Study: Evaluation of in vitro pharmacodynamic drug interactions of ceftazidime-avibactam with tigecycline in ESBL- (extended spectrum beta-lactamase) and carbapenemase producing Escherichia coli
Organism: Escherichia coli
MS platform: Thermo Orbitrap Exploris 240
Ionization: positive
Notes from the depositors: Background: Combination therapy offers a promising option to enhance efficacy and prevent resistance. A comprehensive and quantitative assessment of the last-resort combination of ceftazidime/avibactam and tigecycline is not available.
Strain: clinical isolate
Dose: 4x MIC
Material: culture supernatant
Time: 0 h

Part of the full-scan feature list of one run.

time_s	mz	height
922	499.7539	5.4e5
923	436.7144	8.1e5
924	86.0963	4.8e6
924	383.2399	1.7e6
924	74.0599	7.5e5
925	433.2290	1.0e6
925	703.0179	7.7e5
925	832.3914	5.2e5
926	234.1447	3.4e6
928	104.0705	1.6e6
929	703.3522	8.8e5
930	462.2562	1.6e6
931	555.2637	6.9e5
933	215.6477	1.2e6
933	208.6525	5.2e5
934	273.0480	1.1e6
934	416.2977	1.1e6
934	381.2242	1.0e6
935	547.2905	7.8e5
935	527.2809	5.8e5
937	547.7921	4.9e5
938	186.1361	1.5e6
938	293.1354	6.3e5
939	86.0963	4.9e6
939	72.0806	2.7e6
939	104.0704	1.7e6
939	557.2852	4.9e5
941	618.8067	6.6e5
942	186.1361	3.5e6
942	582.2986	3.4e6
943	194.6494	5.8e6
943	120.0806	1.4e6
943	704.8487	5.6e5
946	402.2820	2.2e6
946	201.6446	9.7e5
947	72.0806	2.7e6
948	458.7273	6.4e5
949	131.1177	5.8e5
952	72.0806	2.7e6
953	90.0548	1.9e6
954	526.2977	4.4e6
954	263.6526	8.0e5
955	74.0599	7.4e5
955	271.6613	5.4e5
955	179.6298	5.3e5
956	442.1928	6.1e5
957	166.0860	4.4e6
957	179.1283	3.1e6
957	72.0806	2.9e6
958	246.1810	1.5e6
958	375.2731	1.2e6
959	381.2241	2.0e6
959	84.0806	7.2e5
959	461.3078	6.0e5
960	179.1283	2.2e6
961	225.1443	5.1e5
963	250.6574	5.6e5
967	104.0704	1.7e6
968	234.0606	4.2e6
968	146.0446	1.7e6
969	402.2820	4.3e6
969	201.6447	2.6e6
969	216.0500	1.3e6
970	284.1714	1.2e6
971	192.0865	5.7e5
974	461.3078	6.5e5
974	150.0581	2.4e6
975	86.0963	4.4e6
975	674.8384	7.8e5
976	369.1258	8.1e5
977	320.6922	5.0e5
979	72.0806	2.5e6
979	150.0581	2.2e6
979	309.1717	8.1e5
979	74.0599	7.2e5
980	433.2290	1.2e6
981	86.0963	4.5e6
981	388.2915	9.4e5
981	84.0806	5.4e5
983	104.0705	1.5e6
984	86.0963	4.7e6
984	312.1775	4.4e6
984	72.0806	2.6e6
984	156.5924	8.7e5
990	447.2347	3.1e6
992	70.0650	3.2e6
992	72.0806	2.9e6
992	150.0581	2.5e6
992	438.2707	8.5e5
994	374.2758	5.4e6
995	285.1686	8.4e5
996	266.1609	1.4e6
996	84.0806	6.1e5
997	413.2140	1.4e6
997	74.0599	7.8e5
997	86.0963	4.7e6
997	130.0861	1.4e6
997	120.0806	1.3e6
997	133.0316	7.1e5
1000	104.0705	1.5e6
1000	73.5316	9.0e5
1000	94.0449	7.2e5
1000	82.5369	5.3e5
1001	110.0086	4.4e6
1001	223.9888	1.4e6
1001	123.0401	1.1e6
1001	337.9691	5.5e5
1002	265.0154	1.7e6
1002	241.9994	1.7e6
1002	128.0191	1.4e6
1002	169.0456	1.0e6
1004	152.0358	1.7e6
1004	90.0548	1.7e6
1006	110.0086	3.4e6
1008	86.0963	4.4e6
1009	72.0806	2.5e6
1011	86.0963	4.7e6
1012	118.0861	3.0e6
1013	150.0581	2.2e6
1015	72.0806	2.7e6
1016	413.2252	1.3e6
1018	74.0599	6.8e5
1019	70.0650	2.9e6
1019	284.1593	5.9e5
1020	589.3044	5.2e5
1021	156.0765	3.5e6
1021	285.1686	1.8e6
1021	266.1609	1.5e6
1021	306.1533	1.2e6
1021	683.8234	8.1e5
1021	322.1271	5.7e5
1022	86.0963	4.6e6
1022	567.3353	6.8e5
1022	118.0861	3.1e6
1022	104.0705	1.6e6
1022	284.1794	7.7e5
1023	147.1126	2.4e6
1024	70.0650	3.3e6
1025	369.1990	6.2e5
1025	84.0806	6.1e5
1027	72.0806	2.9e6
1027	150.0581	2.3e6
1028	86.0963	4.7e6
1029	491.7871	9.4e5
1031	104.0705	1.5e6
1031	130.0860	1.3e6
1031	74.0599	7.3e5
1031	84.0806	5.3e5
1032	90.0548	1.8e6
1033	117.0740	9.1e5
1035	86.0963	4.5e6
1036	86.0963	4.7e6
1038	70.0650	2.9e6
1038	72.0806	2.5e6
1038	117.0741	9.7e5
1041	100.0755	7.8e5
1042	86.0963	4.5e6
1042	72.0806	2.6e6
1042	404.2500	1.5e6
1045	70.0650	3.1e6
1046	72.0806	2.5e6
1047	86.0962	4.6e6
1048	150.0581	2.4e6
1048	438.2705	3.0e6
1048	376.2551	9.8e5
1049	219.6390	6.9e5
1049	74.0599	6.6e5
1050	90.0548	1.8e6
1051	100.0755	7.7e5
1052	104.0704	1.6e6
1053	120.0806	1.3e6
1053	100.0756	7.3e5
1053	84.0806	5.3e5
1055	166.0860	4.1e6
1055	72.0806	2.6e6
1055	150.0581	2.3e6
1055	90.0548	1.9e6
1056	86.0962	4.7e6
1056	74.0599	7.1e5
1058	131.1177	6.7e5
1060	86.0962	4.6e6
1060	166.0860	4.1e6
1060	118.0860	3.0e6
1061	132.0653	9.4e5
1061	74.0599	7.0e5
1061	130.0860	1.1e6
1062	120.0653	1.7e6
1063	74.0599	6.2e5
1067	303.2135	5.0e5
1069	90.0548	2.0e6
1070	150.0581	2.4e6
1071	74.0599	6.5e5
1072	86.0963	4.6e6
1072	72.0806	2.6e6
1072	117.0738	1.0e6
1072	130.0860	9.3e5
1072	100.0756	7.1e5
1073	118.0861	3.2e6
1074	120.0653	1.7e6
1075	100.0756	7.3e5
1075	74.0599	6.4e5
1077	70.0650	3.0e6
1078	132.0653	1.1e6
1079	74.0599	6.8e5
1080	166.0860	4.4e6
1081	123.0843	6.8e5
1083	86.0963	4.6e6
1083	147.1126	1.3e6
1084	72.0806	2.4e6
1084	150.0581	2.4e6
1084	90.0548	2.1e6
1084	74.0599	7.0e5
1085	120.0806	1.3e6
1085	100.0755	6.3e5
1087	118.0861	3.0e6
1088	120.0653	1.6e6
1089	86.0963	3.9e6
1091	86.0962	3.9e6
1091	150.0581	2.3e6
1096	132.0653	1.0e6
1097	131.1177	6.5e5
1098	86.0962	4.0e6
1099	166.0860	4.2e6
1099	118.0860	2.8e6
1099	133.0315	6.5e5
1100	150.0581	2.4e6
1100	100.0755	6.2e5
1103	147.1126	1.2e6
1105	100.0755	6.5e5
1106	166.0860	4.1e6
1106	118.0860	2.8e6
1106	90.0548	2.0e6
1106	120.0653	1.8e6
1106	132.0653	1.1e6
1106	74.0599	6.2e5
1109	70.0650	3.1e6
1111	118.0860	2.7e6
1112	120.0653	1.6e6
1112	86.0963	3.7e6
1113	130.0860	8.1e5
1115	118.0861	2.8e6
1115	100.0755	6.3e5
1116	166.0860	4.2e6
1116	90.0548	1.9e6
1116	120.0653	1.7e6
1118	150.0581	2.3e6
1118	117.0737	1.0e6
1119	86.0963	3.9e6
1119	70.0650	3.1e6
1119	74.0599	6.3e5
1122	132.1017	6.0e6
1122	150.0581	2.3e6
1125	104.0704	1.2e6
1130	86.0963	3.6e6
1130	150.0581	2.3e6
1131	117.0738	1.0e6
1132	86.0963	3.4e6
1133	70.0650	3.1e6
1133	147.1126	9.5e5
1134	86.0963	3.8e6
1134	132.0653	1.3e6
1135	72.0806	2.1e6
1136	118.0860	2.6e6
1136	117.0738	1.0e6
1137	150.0581	2.4e6
1137	90.0548	1.9e6
1137	132.0653	1.3e6
1140	132.1017	5.8e6
1140	106.0497	5.1e5
1142	132.0653	1.4e6
1143	130.0497	6.5e5
1145	132.1017	5.7e6
1146	166.0860	3.9e6
1149	70.0650	3.1e6
1149	116.0719	6.2e5
1149	166.0860	4.2e6
1149	132.0653	1.4e6
1150	132.1017	5.7e6
1150	150.0581	2.3e6
1150	74.0599	7.1e5
1150	100.0757	5.0e5
1152	120.0653	1.7e6
1153	118.0861	2.5e6
1155	147.1126	9.1e5
1159	72.0806	2.0e6
1160	86.0963	3.2e6
1161	150.0581	2.1e6
1162	117.0738	9.5e5
1163	132.0653	1.5e6
1163	130.0860	7.0e5
1163	130.0497	6.8e5
1165	118.0861	2.5e6
1165	90.0548	1.9e6
1167	72.0806	2.0e6
1169	86.0962	3.4e6
1169	118.0860	2.4e6
1172	147.1126	8.5e5
1172	86.0963	3.1e6
1173	166.0860	4.1e6
1173	118.0860	2.4e6
1173	150.0581	2.2e6
1173	120.0653	1.8e6
1173	60.0442	5.7e5
1174	72.0806	1.9e6
1175	132.0653	1.5e6
1179	117.0738	9.4e5
1180	90.0548	1.9e6
1182	72.0806	1.9e6
1184	150.0581	2.2e6
1184	132.0653	1.7e6
1184	74.0599	6.7e5
1185	72.0806	1.9e6
1186	86.0963	3.3e6
1186	118.0861	2.5e6
1187	150.0581	2.2e6
1188	120.0653	1.7e6
1188	132.0653	1.6e6
1189	72.0806	1.9e6
1195	118.0861	2.4e6
